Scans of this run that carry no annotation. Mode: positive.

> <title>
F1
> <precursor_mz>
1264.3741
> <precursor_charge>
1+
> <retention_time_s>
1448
Peak m/z,Relative intensity (%)
281.0416,4
341.0445,4
355.0318,13
429.0580,26
503.0444,17
577.0646,5
651.1525,3
681.1487,3
725.1765,2
755.2025,4
829.2407,1
903.3589,1
946.6459,2
947.3704,6
993.3055,2
1167.7456,2
1168.5819,6
1169.2378,9
1201.1379,2
1214.1024,9
1215.2172,100
1215.9130,1
//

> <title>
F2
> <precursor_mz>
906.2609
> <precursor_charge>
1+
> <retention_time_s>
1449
Peak m/z,Relative intensity (%)
147.0661,12
149.0452,43
167.0562,6
207.0326,15
221.0849,75
225.0436,35
239.0960,22
266.9998,15
281.0520,51
285.0104,27
295.1030,3
299.0624,30
326.9668,5
341.0186,81
344.9765,7
355.0709,100
359.0297,52
400.9852,20
415.0373,18
418.9950,4
429.0896,29
475.0054,5
//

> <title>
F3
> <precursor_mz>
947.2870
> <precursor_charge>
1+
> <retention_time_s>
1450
Peak m/z,Relative intensity (%)
491.4492,11
569.4525,17
579.4726,11
618.4857,11
691.6035,18
727.5405,14
743.9150,13
828.9067,20
834.5494,15
837.8878,41
861.7975,16
862.7292,15
882.6404,18
889.6410,23
899.0912,12
905.6052,80
910.0037,14
911.0969,15
911.8417,24
912.7773,21
929.6754,100
930.9169,55
//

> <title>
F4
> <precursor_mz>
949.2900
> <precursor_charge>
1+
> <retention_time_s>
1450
Peak m/z,Relative intensity (%)
233.0740,17
664.3481,33
668.6949,21
693.4850,12
697.4339,12
702.8420,17
791.5677,24
810.5380,30
812.1086,18
819.5267,12
825.9495,19
845.5242,27
862.5651,12
889.9353,53
890.6373,18
898.6550,25
910.6687,39
913.8775,23
930.6111,30
931.8425,100
932.7849,51
949.2979,70
//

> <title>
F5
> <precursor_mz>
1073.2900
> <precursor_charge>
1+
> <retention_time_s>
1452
Peak m/z,Relative intensity (%)
237.0592,100
238.0465,48
239.0988,37
281.1284,10
311.0542,12
312.1664,7
313.2231,8
341.0950,6
355.0724,12
356.1917,14
358.0563,8
372.1077,10
385.1533,6
429.1694,14
430.0613,12
431.1482,7
445.0629,7
446.1481,6
610.2903,7
683.2699,7
684.2802,10
1040.2819,14
//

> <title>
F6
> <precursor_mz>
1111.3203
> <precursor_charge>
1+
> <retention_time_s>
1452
Peak m/z,Relative intensity (%)
367.0038,67
493.2977,11
503.4297,15
504.1904,10
521.3188,22
533.2250,30
543.4398,31
618.6285,27
784.7276,52
830.6414,12
856.4211,18
875.6212,31
942.5031,11
950.1321,15
1022.4338,25
1049.9716,21
1075.1206,100
1075.8077,11
1078.0465,15
1080.8142,23
1095.0081,65
1095.8800,29
//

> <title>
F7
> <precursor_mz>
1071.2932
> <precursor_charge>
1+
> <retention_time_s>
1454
Peak m/z,Relative intensity (%)
237.0239,100
238.1420,30
239.0915,14
267.0807,7
281.0905,7
311.1335,17
313.1512,7
341.1036,7
355.0562,29
356.2064,15
357.1881,11
371.1892,12
430.2849,11
445.0778,7
460.2920,7
503.1862,10
505.2353,8
533.2275,8
607.2906,10
609.3240,9
683.2731,9
1039.2915,18
//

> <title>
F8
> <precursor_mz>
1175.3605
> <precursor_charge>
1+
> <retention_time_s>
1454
Peak m/z,Relative intensity (%)
112.0342,2
149.0455,4
163.0605,6
207.0687,6
223.0638,9
224.0640,2
225.0425,3
237.0799,100
238.0804,24
239.0759,11
281.0531,2
311.0992,4
341.0200,2
369.8496,2
386.7972,2
526.6376,2
748.7413,2
769.9059,2
859.3004,2
1053.6494,2
1074.4528,2
1111.4115,2
//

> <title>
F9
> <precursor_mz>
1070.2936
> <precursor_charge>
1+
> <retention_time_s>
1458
Peak m/z,Relative intensity (%)
237.0166,100
250.9804,3
281.0975,3
311.2093,17
324.9174,2
341.0767,6
355.0340,14
371.1188,14
385.1959,6
429.1187,11
445.2316,7
459.0847,6
503.0622,12
519.1671,2
533.2072,5
577.0928,9
607.1754,10
681.2473,5
725.2864,3
1020.9525,4
1037.0488,9
1038.1393,6
//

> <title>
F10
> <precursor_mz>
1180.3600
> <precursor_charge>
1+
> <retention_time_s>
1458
Peak m/z,Relative intensity (%)
907.3844,2
908.5768,1
909.3926,3
1117.1859,2
1129.5347,5
1130.8063,41
1131.4377,100
//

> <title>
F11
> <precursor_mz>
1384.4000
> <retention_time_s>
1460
Peak m/z,Relative intensity (%)
281.0901,5
324.9802,8
327.0330,5
340.9171,14
355.1017,50
356.1248,11
357.1042,8
371.1104,18
429.0732,43
430.1188,31
431.0873,16
445.2629,9
503.1183,12
504.1833,14
505.1818,13
1097.3788,7
1318.6349,5
1319.4380,6
1334.2600,66
1335.2764,100
1349.3655,35
1368.5463,7
//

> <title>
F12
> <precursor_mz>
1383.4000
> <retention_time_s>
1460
Peak m/z,Relative intensity (%)
281.9515,4
341.2141,6
355.0793,26
356.0175,10
371.1165,4
429.1312,53
430.0860,20
503.1212,17
504.1909,14
577.1076,7
651.6611,4
1095.1936,4
1096.2570,4
1213.3055,4
1298.0583,3
1318.1084,4
1331.8842,4
1332.9464,14
1334.1792,100
1347.6266,22
1348.4196,19
1351.3898,3
//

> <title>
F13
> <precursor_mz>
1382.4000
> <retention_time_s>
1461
Peak m/z,Relative intensity (%)
281.0738,10
325.0712,11
327.0971,8
341.0502,22
355.0683,73
359.0190,5
371.1727,11
414.9821,5
429.0677,75
445.1016,11
503.0157,43
577.2084,16
1021.2638,5
1316.9504,9
1331.1847,7
1331.7985,8
1332.5967,74
1333.3120,100
1340.1212,6
1346.1168,9
1347.2832,29
1364.1824,5
//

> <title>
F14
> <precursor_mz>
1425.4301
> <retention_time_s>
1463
Peak m/z,Relative intensity (%)
386.9387,28
585.2064,18
627.1959,21
639.4181,9
909.5961,32
1093.1554,22
1106.6498,14
1115.6058,25
1164.9299,34
1179.4607,17
1332.5576,100
1342.8323,17
1366.0564,16
1371.2731,57
1376.3749,66
1379.7455,80
1386.7794,42
1398.3859,30
//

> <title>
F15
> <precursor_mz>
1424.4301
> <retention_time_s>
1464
Peak m/z,Relative intensity (%)
324.2242,49
344.9752,29
630.1049,30
1036.9490,23
1069.6315,20
1074.1229,21
1088.6360,57
1125.1387,50
1212.2201,25
1257.3905,21
1279.8875,36
1309.8291,28
1338.9264,42
1365.8864,20
1373.1748,43
1374.8870,54
1388.6744,27
1402.8774,55
1406.0350,50
1407.0660,50
1407.8301,24
1416.7504,100
//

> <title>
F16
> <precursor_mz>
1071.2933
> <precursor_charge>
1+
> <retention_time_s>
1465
Peak m/z,Relative intensity (%)
237.0101,100
238.0795,23
239.0355,9
251.1663,5
281.0732,8
311.1562,23
312.1261,8
313.0820,6
341.0621,6
355.0586,10
357.2231,12
371.1193,13
372.1808,7
385.8241,5
387.1134,7
445.2035,8
579.0920,7
987.8019,9
1012.6819,16
1041.8054,5
1053.8549,9
1058.4569,5
//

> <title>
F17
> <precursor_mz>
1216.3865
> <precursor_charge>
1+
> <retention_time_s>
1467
Peak m/z,Relative intensity (%)
283.2078,26
598.5200,22
721.4455,25
883.2563,18
946.4310,22
991.8041,37
1017.1829,21
1073.9832,59
1099.1027,30
1131.6483,35
1137.2924,47
1142.2682,22
1150.0029,17
1158.8354,16
1159.7922,38
1172.7090,44
1173.9512,88
1178.9994,82
1179.8970,23
1187.3672,26
1194.9535,17
1199.3784,100
//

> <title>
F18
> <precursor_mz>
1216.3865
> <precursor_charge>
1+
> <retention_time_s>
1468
Peak m/z,Relative intensity (%)
598.7946,25
607.5520,27
827.7578,26
832.7814,18
847.5205,19
864.9191,27
914.9166,19
943.0217,23
957.9268,33
970.0962,20
985.5430,36
1055.6096,23
1121.4340,26
1140.8430,17
1142.8148,29
1151.0327,36
1156.4229,100
1157.9441,36
1165.9384,19
1167.1752,19
1177.8954,36
1198.0574,89
//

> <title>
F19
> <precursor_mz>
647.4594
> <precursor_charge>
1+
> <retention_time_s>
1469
Peak m/z,Relative intensity (%)
147.1175,1
189.1645,1
291.1154,1
347.1784,5
348.1815,1
385.2302,2
403.2408,1
441.2931,13
442.2966,3
591.3986,3
592.4020,1
647.4608,100
//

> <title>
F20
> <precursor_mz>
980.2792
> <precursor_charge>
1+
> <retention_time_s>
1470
Peak m/z,Relative intensity (%)
147.0661,25
149.0453,63
167.0558,7
207.0330,18
221.0850,84
225.0435,47
239.0958,22
266.9998,18
281.0520,100
285.0106,29
299.0625,60
324.9871,6
326.9669,13
341.0187,91
344.9772,14
355.0708,74
359.0296,56
400.9858,17
415.0379,38
418.9971,5
429.0901,17
475.0049,7
//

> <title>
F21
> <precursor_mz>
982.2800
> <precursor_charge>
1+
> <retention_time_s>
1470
Peak m/z,Relative intensity (%)
147.0662,29
149.0454,90
221.0852,100
222.0858,28
225.0437,56
239.0959,26
281.0523,100
282.0527,41
283.0496,32
285.0107,26
299.0627,57
300.0632,24
341.0190,78
342.0196,41
343.0173,39
355.0713,69
356.0718,37
357.0690,35
359.0299,47
360.0305,26
361.0275,26
415.0383,29
//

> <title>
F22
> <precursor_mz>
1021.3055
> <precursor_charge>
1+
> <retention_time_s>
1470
Peak m/z,Relative intensity (%)
651.6893,7
663.7246,7
681.5960,6
732.7513,8
812.4539,7
851.7558,8
870.6602,7
879.7078,8
935.4592,9
936.4149,15
960.8638,13
961.7309,13
962.9179,19
970.3769,13
978.3409,7
985.5533,26
987.1109,8
1002.1224,21
1002.8385,15
1003.6129,18
1005.2192,9
1019.7768,100
//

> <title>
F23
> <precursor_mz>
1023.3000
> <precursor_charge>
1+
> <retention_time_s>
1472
Peak m/z,Relative intensity (%)
232.2318,100
298.8203,34
331.1749,19
424.4677,30
429.3273,11
503.0060,26
548.7990,18
558.3353,38
658.5183,16
684.6703,9
769.5821,8
962.6036,23
963.7137,65
965.2124,49
983.9308,19
987.9085,23
//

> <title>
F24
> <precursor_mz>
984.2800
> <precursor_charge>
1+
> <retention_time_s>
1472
Peak m/z,Relative intensity (%)
147.0661,33
149.0453,95
221.0850,100
222.0855,38
223.0815,38
225.0436,59
239.0955,31
281.0522,93
282.0522,48
283.0493,61
299.0626,57
301.0602,30
341.0184,63
342.0188,36
343.0166,62
355.0705,49
356.0714,44
357.0689,54
359.0316,33
360.0301,28
361.0280,39
417.0350,31
//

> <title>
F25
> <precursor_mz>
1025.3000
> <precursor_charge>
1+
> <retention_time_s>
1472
Peak m/z,Relative intensity (%)
543.6310,58
579.3874,40
631.6021,26
728.1552,29
772.7996,34
825.8457,31
837.0502,8
839.7116,15
877.5675,10
878.6036,14
940.9630,36
964.6057,69
965.3005,100
966.9714,15
990.5659,20
1006.7900,20
//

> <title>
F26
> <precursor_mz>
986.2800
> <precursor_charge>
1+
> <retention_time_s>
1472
Peak m/z,Relative intensity (%)
149.0453,100
151.0419,43
221.0849,91
222.0855,44
223.0814,65
225.0436,53
227.0400,42
281.0522,70
282.0525,53
283.0492,91
284.0495,44
299.0624,39
301.0598,59
341.0186,44
342.0195,40
343.0165,84
344.0169,47
356.0717,37
357.0686,70
358.0692,45
361.0276,57
417.0356,39
//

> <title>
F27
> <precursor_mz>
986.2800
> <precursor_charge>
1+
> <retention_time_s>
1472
Peak m/z,Relative intensity (%)
281.0734,53
282.0615,43
283.0395,66
284.0550,29
343.0159,28
355.0875,25
356.0780,30
357.0679,47
358.0759,34
359.0480,18
429.0958,35
430.1016,57
431.0989,100
432.0759,83
433.0854,54
434.1124,23
504.1297,37
505.1184,75
506.1373,81
507.1042,61
508.0820,28
968.2234,38
//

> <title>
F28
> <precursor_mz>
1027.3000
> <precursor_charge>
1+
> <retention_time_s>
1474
Peak m/z,Relative intensity (%)
267.1135,9
285.0739,7
431.9444,7
433.3154,11
489.0093,7
517.0826,7
693.3121,7
749.4776,13
756.2578,7
788.6078,8
836.8948,21
848.9929,12
884.8545,7
951.6381,10
966.8484,12
967.8552,8
977.6097,8
978.3133,100
985.6098,10
988.7783,8
997.9835,40
1009.7310,10
//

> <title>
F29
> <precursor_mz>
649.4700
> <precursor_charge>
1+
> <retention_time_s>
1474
Peak m/z,Relative intensity (%)
147.1172,3
189.1643,2
190.1678,1
291.1150,2
292.1183,1
347.1782,8
348.1815,9
349.1842,2
385.2300,2
386.2336,3
403.2404,1
404.2444,2
441.2929,11
442.2964,26
443.2994,7
592.4017,8
593.4047,4
649.4667,100
//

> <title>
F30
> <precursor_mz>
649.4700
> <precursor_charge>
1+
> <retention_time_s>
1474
Peak m/z,Relative intensity (%)
385.2526,5
386.2670,8
441.3301,46
442.3098,100
443.3047,17
591.6734,6
592.4446,32
593.4147,10
//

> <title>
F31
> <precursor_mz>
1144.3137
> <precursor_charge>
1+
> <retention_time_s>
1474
Peak m/z,Relative intensity (%)
136.0770,3
149.0453,9
221.0849,14
223.0640,10
225.0409,6
237.0799,100
281.0524,9
299.0623,8
311.1002,6
338.1302,4
341.0193,14
355.0695,14
359.0322,6
416.3640,4
435.3297,4
446.8874,4
694.9149,3
706.7261,4
716.0093,3
785.9746,4
817.7770,3
859.4819,4
//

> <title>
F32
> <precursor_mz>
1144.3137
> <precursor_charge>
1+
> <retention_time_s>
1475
Peak m/z,Relative intensity (%)
237.0725,100
267.0426,8
281.1479,19
311.1703,32
341.0333,22
355.0161,84
371.0443,12
385.1050,11
429.0693,98
444.9905,17
459.1575,20
503.1063,59
533.2263,17
577.1220,13
607.2335,10
651.1079,10
681.1091,14
889.3478,7
986.2134,12
1095.2219,10
1111.3456,52
1112.4462,11
//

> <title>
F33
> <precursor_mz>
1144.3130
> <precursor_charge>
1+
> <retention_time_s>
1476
Peak m/z,Relative intensity (%)
143.8644,2
149.0454,5
163.0598,3
207.0689,4
223.0647,10
225.0451,3
237.0799,100
238.0803,19
239.0763,13
266.9974,2
281.0527,4
311.0996,4
341.0174,5
342.0196,2
344.1509,2
355.0699,3
357.0626,2
407.0196,2
422.3672,2
564.1062,2
804.4310,2
902.3610,2
//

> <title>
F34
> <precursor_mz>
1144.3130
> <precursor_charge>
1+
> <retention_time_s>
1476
Peak m/z,Relative intensity (%)
237.0242,100
238.0403,28
239.0439,16
281.0623,12
311.1052,24
312.0807,14
313.0458,9
341.0970,12
355.0699,34
356.0998,16
371.0819,18
385.1266,10
429.0817,31
431.1755,14
445.0623,9
459.1508,14
609.2542,11
683.2411,8
756.4220,8
831.2987,10
1113.3149,20
1114.3339,8
//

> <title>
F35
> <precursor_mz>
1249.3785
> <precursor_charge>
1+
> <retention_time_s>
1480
Peak m/z,Relative intensity (%)
149.0459,4
163.0617,5
169.8748,2
172.0771,2
183.1842,2
184.9846,3
194.2090,2
195.2136,2
207.0692,6
221.0835,3
223.0636,8
225.0456,3
237.0799,100
238.0804,17
239.0763,10
291.7694,2
299.0601,4
311.0986,4
326.9621,2
475.8058,2
550.3336,2
881.2494,2
//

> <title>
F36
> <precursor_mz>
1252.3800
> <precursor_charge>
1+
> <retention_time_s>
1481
Peak m/z,Relative intensity (%)
149.0435,4
164.8525,3
165.9578,3
207.0685,5
223.0642,10
225.0418,4
226.0373,4
237.0800,100
238.0812,35
239.0763,27
244.8471,4
248.9832,5
311.1004,7
325.9827,4
345.2014,3
580.0593,4
732.5003,4
//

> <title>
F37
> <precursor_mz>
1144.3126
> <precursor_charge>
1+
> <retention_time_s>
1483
Peak m/z,Relative intensity (%)
109.9446,4
149.0465,5
173.0080,4
223.0649,11
237.0800,100
238.0808,17
315.0579,4
485.5022,6
562.4090,5
984.0768,5
//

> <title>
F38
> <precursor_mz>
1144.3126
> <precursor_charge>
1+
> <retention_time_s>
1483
Peak m/z,Relative intensity (%)
237.0243,100
238.1525,33
281.2374,16
311.1102,33
341.0571,20
355.0115,52
356.1118,19
371.1157,32
385.3571,28
429.0856,38
430.1677,26
445.1401,18
459.2838,14
460.2256,14
503.2492,12
504.1844,11
608.2690,16
681.4518,12
682.2369,12
756.2190,22
1112.2360,30
1113.3976,12
//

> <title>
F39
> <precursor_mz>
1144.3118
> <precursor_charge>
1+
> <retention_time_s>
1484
Peak m/z,Relative intensity (%)
237.0804,100
266.9951,5
281.0866,17
311.0376,31
325.0677,4
341.0088,10
355.1635,41
371.1248,17
385.1608,11
429.0337,32
445.0568,17
459.0366,11
503.1767,17
519.1721,6
533.2100,8
607.1850,8
681.2252,11
755.0649,13
829.1985,3
872.2060,4
1095.3610,3
1111.2332,20
//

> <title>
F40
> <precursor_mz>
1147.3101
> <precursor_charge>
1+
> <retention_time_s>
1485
Peak m/z,Relative intensity (%)
237.0051,100
238.0618,54
239.0486,31
281.1728,11
313.0147,11
355.2618,30
355.9709,30
357.1192,13
371.1700,22
372.1055,19
373.1948,13
429.1095,11
430.0369,14
431.0932,15
445.2365,14
446.0863,14
459.1866,12
503.1205,15
522.2520,12
535.2243,11
608.5075,15
1114.2007,43
//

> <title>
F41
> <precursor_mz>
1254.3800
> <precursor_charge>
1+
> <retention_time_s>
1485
Peak m/z,Relative intensity (%)
981.2548,2
982.3135,2
983.2823,2
1190.9807,2
1203.1366,2
1203.7449,3
1204.5768,22
1205.2821,100
1206.0303,1
//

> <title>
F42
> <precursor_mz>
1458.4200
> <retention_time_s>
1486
Peak m/z,Relative intensity (%)
341.0249,14
343.0332,5
355.1107,24
356.1832,17
357.0416,7
359.1050,6
370.1028,5
429.1022,43
430.1197,22
431.0077,13
444.8905,10
475.2641,6
503.1528,18
504.0290,15
505.0987,22
578.4496,5
1179.4493,8
1408.1190,47
1409.2844,100
1422.1937,13
1423.1949,26
1456.9092,10
//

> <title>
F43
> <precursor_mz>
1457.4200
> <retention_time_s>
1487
Peak m/z,Relative intensity (%)
341.0779,6
341.9826,10
355.1091,35
356.0991,21
368.9556,4
426.9303,5
429.1431,28
430.1885,16
503.3196,16
504.1915,10
520.2950,5
578.1841,6
1126.7506,5
1197.5609,7
1205.6492,5
1272.1730,6
1377.6941,4
1406.0380,10
1407.1897,33
1408.3538,100
1421.5092,8
1422.3986,23
//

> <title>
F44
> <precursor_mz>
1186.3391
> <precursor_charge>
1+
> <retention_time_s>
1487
Peak m/z,Relative intensity (%)
603.5955,31
739.4401,85
839.4062,29
867.6171,90
1037.6417,60
1042.5470,39
1055.5436,39
1092.4447,37
1096.6229,30
1102.3889,100
1127.3151,98
1129.9773,63
1132.0342,60
1138.2749,81
1144.6305,18
1148.8867,30
1149.9554,49
1151.1625,74
1155.8252,100
1169.0916,73
1169.8120,22
1171.2291,60
//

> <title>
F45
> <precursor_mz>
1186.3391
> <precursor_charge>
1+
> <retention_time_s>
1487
Peak m/z,Relative intensity (%)
313.1740,16
355.1825,22
589.4600,43
761.6975,24
805.7061,17
880.1937,18
930.5236,23
956.2861,40
967.1116,24
1070.4612,23
1126.0413,28
1128.2217,29
1134.0009,33
1136.2627,29
1142.3445,17
1149.1616,100
1153.0518,33
1155.0634,19
1156.8685,22
1166.7330,18
1168.4884,51
1169.2281,54
//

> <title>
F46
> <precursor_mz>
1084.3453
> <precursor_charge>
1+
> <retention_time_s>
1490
Peak m/z,Relative intensity (%)
237.0540,100
238.0634,27
281.0717,5
311.1599,19
342.1487,4
355.1740,11
356.1035,5
371.1791,11
372.1706,5
385.1252,5
429.0914,5
446.0685,7
534.3190,6
608.2189,6
681.0933,9
682.2681,9
756.3123,8
830.3242,10
904.1151,6
977.5720,5
978.3741,4
1067.8754,7
//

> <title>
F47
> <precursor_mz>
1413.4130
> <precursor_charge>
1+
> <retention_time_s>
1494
Peak m/z,Relative intensity (%)
325.0078,3
340.9222,4
354.9951,26
356.0884,6
357.0606,5
429.0393,26
429.9936,13
431.0604,9
503.0715,18
504.0135,9
505.0256,8
577.1204,5
905.1930,4
1053.2153,3
1096.2761,3
1097.1837,4
1317.7585,8
1318.9369,23
1363.0508,5
1363.7350,6
1364.7052,51
1365.3951,100
//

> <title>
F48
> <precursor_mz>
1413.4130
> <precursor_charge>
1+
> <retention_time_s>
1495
Peak m/z,Relative intensity (%)
340.9942,6
355.0967,23
356.0898,9
429.0807,28
430.1001,15
503.1454,20
504.2462,15
576.9070,5
578.1743,5
652.2572,3
903.3905,4
904.3702,5
978.4479,3
1095.2699,4
1096.0938,6
1142.4337,3
1316.5551,6
1317.4363,9
1318.3635,13
1362.8853,10
1363.8816,45
1364.5446,100
//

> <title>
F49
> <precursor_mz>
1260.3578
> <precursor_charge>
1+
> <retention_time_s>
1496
Peak m/z,Relative intensity (%)
282.1128,13
533.5449,12
563.2015,17
666.5392,16
682.2850,29
693.9874,15
805.1723,15
815.0414,16
1025.0763,21
1039.4034,29
1111.4773,19
1166.4763,14
1176.4653,15
1200.9747,33
1202.7438,30
1204.2554,30
1204.9943,16
1212.4413,40
1213.8065,62
1223.6736,30
1242.7131,100
1243.9164,91
//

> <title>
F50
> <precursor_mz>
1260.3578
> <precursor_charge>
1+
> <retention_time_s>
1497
Peak m/z,Relative intensity (%)
282.0178,34
371.2621,76
407.4506,22
635.5374,43
727.8159,23
831.7271,23
864.1720,30
899.9744,23
926.0439,37
1003.7386,44
1038.2253,28
1046.1406,29
1076.0210,26
1175.4097,31
1202.3046,65
1207.9755,29
1209.8887,43
1211.3911,38
1214.3838,47
1218.1479,23
1231.3090,43
1242.8409,100
//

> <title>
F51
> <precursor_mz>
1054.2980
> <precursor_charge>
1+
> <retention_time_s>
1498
Peak m/z,Relative intensity (%)
147.0663,11
149.0451,50
207.0329,18
221.0850,84
225.0430,48
239.0952,25
267.0014,19
281.0512,89
285.0108,40
299.0622,66
324.9918,7
326.9693,11
341.0183,63
344.9757,10
355.0705,100
359.0296,43
400.9868,16
415.0374,41
429.0881,15
442.9185,7
761.3810,8
1010.2552,7
//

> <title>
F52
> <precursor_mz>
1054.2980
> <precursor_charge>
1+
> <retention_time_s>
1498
Peak m/z,Relative intensity (%)
221.1099,4
249.0560,2
251.0611,2
265.0581,3
267.0096,10
268.9377,2
281.0472,36
285.0056,3
295.1367,3
299.0777,7
324.9723,4
327.0363,2
341.0053,14
355.0671,100
359.0674,3
369.1395,3
415.0474,7
429.0911,51
503.0587,45
577.0716,8
1036.5035,5
1037.2960,14
//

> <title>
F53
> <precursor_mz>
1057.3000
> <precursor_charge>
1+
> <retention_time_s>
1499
Peak m/z,Relative intensity (%)
267.1114,15
268.0765,11
269.0892,10
281.0381,45
282.0913,25
283.0387,25
341.0823,13
342.0345,12
355.0628,100
356.0594,80
357.0534,64
358.0692,26
429.1310,45
430.1689,50
431.1119,40
432.1046,21
503.0928,21
504.1366,39
505.1234,39
506.1297,25
1039.1490,11
1040.2347,44
//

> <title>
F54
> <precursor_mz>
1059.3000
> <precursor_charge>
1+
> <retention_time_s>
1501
Peak m/z,Relative intensity (%)
268.9922,15
281.0372,38
282.0663,34
283.0029,38
283.9445,15
342.9922,15
355.0350,75
356.0518,80
357.0012,100
358.0302,65
359.0136,29
429.0469,21
430.0992,40
431.0649,55
432.0653,37
433.0197,21
504.1299,25
505.0367,44
506.0518,43
507.0631,26
508.1655,16
1042.1462,58
//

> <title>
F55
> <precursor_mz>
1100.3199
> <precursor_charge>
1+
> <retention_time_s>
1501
Peak m/z,Relative intensity (%)
251.0102,21
875.7419,44
1040.7921,62
1050.3440,29
1066.9478,20
1074.7629,100
1081.9951,70
//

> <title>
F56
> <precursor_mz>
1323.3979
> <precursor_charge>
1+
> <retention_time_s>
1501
Peak m/z,Relative intensity (%)
126.8704,1
149.0455,4
160.9652,1
163.0609,5
207.0324,3
207.0693,6
223.0643,13
224.0673,2
225.0433,3
237.0798,100
238.0805,21
239.0762,10
255.2229,1
281.0508,4
293.7176,2
299.0603,2
311.0990,5
324.0688,1
355.0700,2
369.4456,1
663.4064,2
905.7607,1
//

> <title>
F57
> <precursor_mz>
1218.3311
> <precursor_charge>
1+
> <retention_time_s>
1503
Peak m/z,Relative intensity (%)
149.0448,3
163.0604,3
207.0695,5
223.0645,11
237.0800,100
238.0805,20
281.0508,4
299.0592,3
311.0986,4
312.1036,2
314.0151,2
336.6804,1
341.0205,3
355.0702,2
367.9267,2
564.9223,2
608.5474,1
663.8276,1
699.0131,2
741.2452,2
1111.6879,2
1119.7789,2
//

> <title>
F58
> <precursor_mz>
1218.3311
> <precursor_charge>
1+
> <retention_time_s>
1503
Peak m/z,Relative intensity (%)
281.0768,31
311.0475,72
312.1324,27
341.0673,29
355.0186,100
356.1799,28
371.1164,32
385.1211,32
429.0678,71
430.1312,46
445.0938,23
446.2064,33
459.1252,20
503.0808,35
504.1956,21
607.2047,37
682.2309,27
756.1219,23
830.3892,22
904.2551,24
1186.1658,48
1187.2915,21
//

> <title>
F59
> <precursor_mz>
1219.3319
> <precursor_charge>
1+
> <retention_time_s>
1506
Peak m/z,Relative intensity (%)
135.9217,4
163.0594,4
207.0693,5
223.0646,9
237.0799,100
238.0804,31
239.0775,14
251.0115,4
273.7712,4
299.0620,5
355.0695,5
356.0728,4
422.9758,4
489.7496,5
628.3712,4
660.8602,5
751.7998,5
823.4769,4
852.7366,5
873.9405,4
1188.7870,4
1215.3480,4
//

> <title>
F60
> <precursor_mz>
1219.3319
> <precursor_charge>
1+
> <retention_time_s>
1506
Peak m/z,Relative intensity (%)
281.0451,47
311.2291,69
312.1430,25
341.1033,24
343.0515,24
355.0623,100
356.1831,44
357.0127,60
371.1355,24
373.2200,38
429.1759,65
430.1439,75
460.2578,27
503.0358,50
505.2000,36
533.1584,26
607.2315,26
756.3376,24
1172.3730,25
1187.4578,27
1188.4026,75
1189.4780,28
//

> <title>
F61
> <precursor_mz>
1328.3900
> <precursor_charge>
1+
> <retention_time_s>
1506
Peak m/z,Relative intensity (%)
156.9643,21
185.2166,20
222.9484,24
237.0800,100
238.0788,33
239.0756,52
305.7424,23
404.6725,26
478.8162,27
907.5054,23
1055.2235,30
1134.6210,25
1202.4724,23
1320.8346,28
//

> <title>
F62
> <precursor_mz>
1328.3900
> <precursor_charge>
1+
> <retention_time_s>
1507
Peak m/z,Relative intensity (%)
1055.3552,2
1056.3580,2
1057.3047,2
1265.2622,1
1277.7477,5
1279.1324,100
//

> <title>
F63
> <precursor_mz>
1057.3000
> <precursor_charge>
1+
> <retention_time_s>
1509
Peak m/z,Relative intensity (%)
267.0480,10
280.9693,56
281.9687,37
283.0717,20
299.1263,13
341.0464,16
342.1198,18
342.9754,12
355.0041,94
356.0300,100
357.1007,59
358.0424,32
429.0935,39
430.1324,26
431.0975,47
432.1214,15
503.0163,38
504.1259,37
505.0206,35
506.1887,11
1039.5239,11
1040.2571,40
//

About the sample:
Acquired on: LTQ Velos ETD
Run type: pooled QC
Method: lipidomics LC-MS/MS positive mode
Title: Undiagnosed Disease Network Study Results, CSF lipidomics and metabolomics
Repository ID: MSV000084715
